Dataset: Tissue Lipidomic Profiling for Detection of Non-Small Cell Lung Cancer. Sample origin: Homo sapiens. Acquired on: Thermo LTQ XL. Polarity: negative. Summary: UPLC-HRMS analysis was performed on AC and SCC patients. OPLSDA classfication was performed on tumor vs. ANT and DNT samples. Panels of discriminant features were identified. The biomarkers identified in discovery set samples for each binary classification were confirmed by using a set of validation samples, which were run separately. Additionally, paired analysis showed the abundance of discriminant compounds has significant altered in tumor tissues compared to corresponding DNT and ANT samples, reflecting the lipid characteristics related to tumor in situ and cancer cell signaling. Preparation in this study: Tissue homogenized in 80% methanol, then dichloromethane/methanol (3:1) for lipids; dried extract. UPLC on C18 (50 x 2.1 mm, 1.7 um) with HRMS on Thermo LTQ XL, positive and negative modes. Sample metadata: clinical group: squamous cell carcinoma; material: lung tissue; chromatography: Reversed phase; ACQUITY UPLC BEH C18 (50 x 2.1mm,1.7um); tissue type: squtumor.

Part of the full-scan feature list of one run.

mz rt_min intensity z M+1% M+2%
233.0464 4.50 5.2e4 - - -
275.0690 4.50 4.9e4 - - -
221.1541 4.50 4.8e4 - - -
526.4479 4.52 2.4e5 1 32 -
924.5774 4.52 2.1e5 1 68 -
659.5122 4.52 2.0e5 - - -
134.0460 4.52 7.8e4 - - -
736.5256 4.52 5.9e4 - - -
764.5653 4.52 5.5e4 - - -
857.5192 4.54 4.7e5 1 51 -
787.5229 4.54 1.8e5 1 47 -
594.4355 4.54 1.3e5 1 47 -
118.0285 4.54 7.4e4 - - -
203.0566 4.54 5.5e4 - - -
210.0413 4.56 5.7e4 - - -
146.0712 4.56 5.2e4 - - -
131.0352 4.58 2.1e5 - - -
660.5159 4.58 8.6e4 - - -
186.1127 4.58 5.6e4 - - -
171.1018 4.58 5.3e4 - - -
144.9906 4.58 5.2e4 - - -
238.0367 4.60 5.5e4 - - -
790.4860 4.60 5.1e4 - - -
1163.6498 4.62 5.5e4 - - -
766.5255 4.62 5.3e4 - - -
210.0667 4.62 4.7e4 - - -
904.6015 4.64 4.8e5 1 53 -
720.8979 4.64 4.8e5 1 41 -
620.4513 4.64 3.9e5 1 40 -
813.5389 4.64 1.5e5 - - -
828.5735 4.64 5.2e4 - - -
234.0780 4.64 5.0e4 - - -
1167.7025 4.66 4.5e5 1 58 25
569.4540 4.66 1.7e5 1 41 -
734.4772 4.66 9.6e4 - - -
542.4346 4.66 7.7e4 - - -
925.5220 4.66 6.2e4 - - -
720.4897 4.66 6.1e4 - - -
735.5223 4.66 5.9e4 - - -
149.0233 4.66 5.8e4 - - -
543.4379 4.66 5.8e4 - - -
117.0194 4.68 9.1e4 - - -
266.0881 4.68 8.7e4 - - -
722.4029 4.68 7.9e4 - - -
807.5185 4.68 6.5e4 - - -
685.5279 4.70 1.6e5 1 40 -
639.4807 4.70 7.3e4 - - -
150.0185 4.70 6.1e4 - - -
1071.1737 4.70 5.2e4 - - -
151.0389 4.70 5.1e4 - - -
810.5076 4.72 3.9e5 1 52 20
741.9036 4.72 1.5e5 2 77 -
866.5183 4.72 9.5e4 - - -
842.5564 4.72 9.3e4 1 59 -
1191.7737 4.72 7.5e4 1 93 -
1135.6807 4.72 6.3e4 2 96 -
924.4696 4.72 5.6e4 2 144 -
721.3994 4.74 3.4e5 - - -
915.5992 4.74 1.5e5 1 57 -
219.0411 4.74 8.3e4 - - -
864.5330 4.74 7.6e4 - - -
273.0608 4.74 4.9e4 - - -
638.4775 4.76 2.1e5 - - -
814.5409 4.76 1.1e5 - - -
961.6065 4.76 1.0e5 1 65 -
969.6105 4.76 9.1e4 1 72 -
762.5044 4.76 7.6e4 - - -
792.5405 4.76 5.7e4 - - -
942.5476 4.78 1.7e5 1 66 -
269.2123 4.78 6.3e4 - - -
172.0970 4.78 4.8e4 - - -
299.2592 4.80 4.9e4 - - -
764.5238 4.81 9.2e4 - - -
257.8420 4.83 5.2e4 - - -
756.4826 4.85 8.7e4 - - -
737.4961 4.85 5.1e4 - - -
827.5549 4.87 1.3e5 - - -
818.5555 4.87 1.3e5 - - -
239.0588 4.87 1.0e5 - - -
223.0277 4.87 8.3e4 - - -
316.7391 4.89 3.2e5 - - -
877.2162 4.89 1.0e5 - - -
842.5166 4.89 9.9e4 - - -
878.2178 4.89 9.3e4 1 77 -
892.5336 4.89 8.5e4 1 56 -
717.5351 4.89 8.1e4 - - -
127.9671 4.89 6.3e4 - - -
127.9700 4.89 5.8e4 - - -
313.0785 4.89 4.8e4 - - -
924.5763 4.91 1.4e5 - - -
318.7374 4.93 1.6e5 - - -
149.0457 4.93 6.2e4 - - -
208.0257 4.93 5.3e4 - - -
360.7150 4.95 8.0e4 - - -
180.8586 4.97 2.8e5 - - -
123.9007 4.97 1.7e5 - - -
381.0848 4.97 1.6e5 - - -
187.0411 4.97 1.6e5 - - -
322.0831 4.97 1.2e5 - - -
163.0251 4.99 4.7e5 - - -
248.0821 4.99 3.9e5 - - -
174.8599 4.99 2.2e5 - - -
902.5835 4.99 1.9e5 - - -
952.5874 5.01 5.5e5 - - -
182.0351 5.01 4.5e5 - - -
161.0346 5.01 3.5e5 - - -
135.0187 5.01 3.4e5 - - -
720.4904 5.01 3.2e5 - - -
588.4662 5.01 2.7e5 - - -
281.1047 5.03 5.3e5 - - -
892.5573 5.03 4.8e5 - - -
783.5192 5.03 4.7e5 1 72 -
136.0140 5.03 4.4e5 - - -
311.1155 5.03 4.4e5 - - -
337.2055 5.03 3.5e5 - - -
155.0350 5.03 3.4e5 - - -
326.0810 5.03 3.1e5 - - -
165.0183 5.03 3.1e5 - - -
137.0232 5.03 2.6e5 - - -
301.0850 5.03 2.6e5 - - -
115.9193 5.05 5.4e5 - - -
728.5308 5.05 4.9e5 - - -
158.9744 5.05 4.0e5 - - -
358.9521 5.05 3.8e5 - - -
138.0185 5.05 3.7e5 - - -
315.0556 5.05 3.3e5 - - -
207.0305 5.05 2.7e5 - - -
531.1738 5.07 5.2e5 - - -
905.5173 5.07 5.1e5 - - -
122.0346 5.07 4.9e5 - - -
177.8591 5.07 2.7e5 - - -
178.9767 5.10 5.2e5 - - -
100.8387 5.10 4.4e5 - - -
124.0060 5.10 4.0e5 - - -
116.9272 5.10 4.0e5 - - -
868.5227 5.10 3.6e5 - - -
187.0245 5.10 3.6e5 - - -
505.3517 5.10 3.3e5 - - -
159.0301 5.10 3.3e5 - - -
183.0303 5.10 3.1e5 - - -
205.3851 5.12 5.2e5 - - -
214.6323 5.12 5.0e5 - - -
157.0508 5.12 4.8e5 - - -
975.5806 5.12 4.7e5 - - -
353.2005 5.12 4.5e5 - - -
186.0300 5.12 3.7e5 - - -
585.3607 5.14 5.5e5 - - -
134.8934 5.14 5.1e5 - - -
295.0493 5.14 4.8e5 - - -
170.8323 5.14 3.9e5 - - -
858.4511 5.14 3.6e5 - - -
261.0594 5.14 3.3e5 - - -
217.0154 5.14 3.2e5 - - -
172.8292 5.14 3.1e5 - - -
469.0210 5.16 4.4e5 - - -
140.0242 5.16 3.3e5 - - -
761.5255 5.19 4.7e5 - - -
171.0302 5.19 3.1e5 - - -
1003.6142 5.21 5.3e5 - - -
315.0555 5.21 5.1e5 - - -
857.4489 5.21 4.7e5 - - -
170.0350 5.21 2.7e5 - - -
220.8854 5.21 2.6e5 - - -
161.0346 5.21 2.3e5 - - -
166.0170 5.21 1.5e5 - - -
163.0139 5.21 1.4e5 - - -
144.0191 5.23 5.5e5 - - -
118.0033 5.23 3.8e5 - - -
136.0140 5.23 3.0e5 - - -
673.4320 5.23 2.2e5 - - -
184.0507 5.23 2.2e5 - - -
421.2267 5.23 1.5e5 - - -
981.5541 5.25 5.2e5 - - -
209.0462 5.25 2.8e5 - - -
185.0460 5.25 2.7e5 - - -
201.0408 5.25 2.0e5 - - -
177.0297 5.25 1.9e5 - - -
696.4801 5.25 1.4e5 - - -
182.8557 5.25 1.0e5 - - -
137.0232 5.29 2.5e5 - - -
178.8580 5.29 2.4e5 - - -
212.8488 5.29 2.4e5 - - -
147.0287 5.29 2.2e5 - - -
894.5487 5.29 2.2e5 - - -
789.5286 5.29 1.7e5 - - -
163.0502 5.29 1.2e5 - - -
716.5247 5.31 4.0e5 - - -
108.0189 5.31 3.5e5 - - -
134.8638 5.31 3.2e5 - - -
325.0945 5.31 2.1e5 - - -
115.0023 5.31 2.0e5 - - -
136.8617 5.31 1.9e5 - - -
188.0457 5.31 1.9e5 - - -
293.0686 5.31 1.7e5 - - -
221.0463 5.31 1.7e5 - - -
188.9409 5.31 1.5e5 - - -
187.0411 5.31 1.4e5 - - -
473.2828 5.31 1.4e5 - - -
137.0344 5.31 1.2e5 - - -
385.1161 5.31 1.2e5 - - -
